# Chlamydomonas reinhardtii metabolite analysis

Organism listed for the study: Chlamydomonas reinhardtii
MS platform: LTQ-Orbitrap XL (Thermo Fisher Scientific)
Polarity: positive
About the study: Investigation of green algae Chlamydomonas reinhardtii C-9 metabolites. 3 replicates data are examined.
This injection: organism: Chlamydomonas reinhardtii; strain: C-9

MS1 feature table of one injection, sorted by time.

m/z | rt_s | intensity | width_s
569.0676 | 1000 | 3.2e4 | 19
232.9174 | 1003 | 1.4e5 | 28
174.9380 | 1003 | 1.2e5 | 26
572.1989 | 1003 | 1.0e5 | 25
221.0508 | 1003 | 8.9e4 | 13
1346.0720 | 1003 | 8.1e4 | 32
350.0122 | 1003 | 8.0e4 | 19
278.9228 | 1003 | 6.5e4 | 26
316.8786 | 1003 | 6.4e4 | 26
892.3765 | 1003 | 5.7e4 | 32
289.0381 | 1003 | 5.0e4 | 13
436.8795 | 1003 | 4.5e4 | 25
417.9997 | 1003 | 3.8e4 | 13
1191.6654 | 1003 | 3.6e4 | 35
900.3839 | 1003 | 3.5e4 | 23
810.9509 | 1003 | 3.2e4 | 51
294.9387 | 1006 | 1.6e5 | 28
362.9261 | 1006 | 1.5e5 | 25
300.9047 | 1006 | 1.2e5 | 28
245.0119 | 1006 | 1.1e5 | 13
310.9127 | 1006 | 9.2e4 | 26
430.9135 | 1006 | 8.4e4 | 25
296.9833 | 1006 | 8.0e4 | 13
192.9985 | 1006 | 7.8e4 | 13
312.9994 | 1006 | 7.7e4 | 13
381.8016 | 1006 | 7.6e4 | 23
378.9001 | 1006 | 7.4e4 | 28
1346.4064 | 1006 | 5.2e4 | 31
328.9731 | 1006 | 4.0e4 | 13
380.9867 | 1006 | 3.8e4 | 13
275.0014 | 1006 | 3.4e4 | 13
541.1736 | 1010 | 1.2e5 | 12
276.1189 | 1010 | 1.2e5 | 19
191.0662 | 1010 | 8.4e4 | 12
553.2610 | 1010 | 7.9e4 | 76
235.0925 | 1010 | 6.8e4 | 58
1345.7381 | 1010 | 6.7e4 | 25
352.0629 | 1010 | 4.9e4 | 12
498.9010 | 1010 | 4.4e4 | 25
538.1741 | 1010 | 3.5e4 | 12
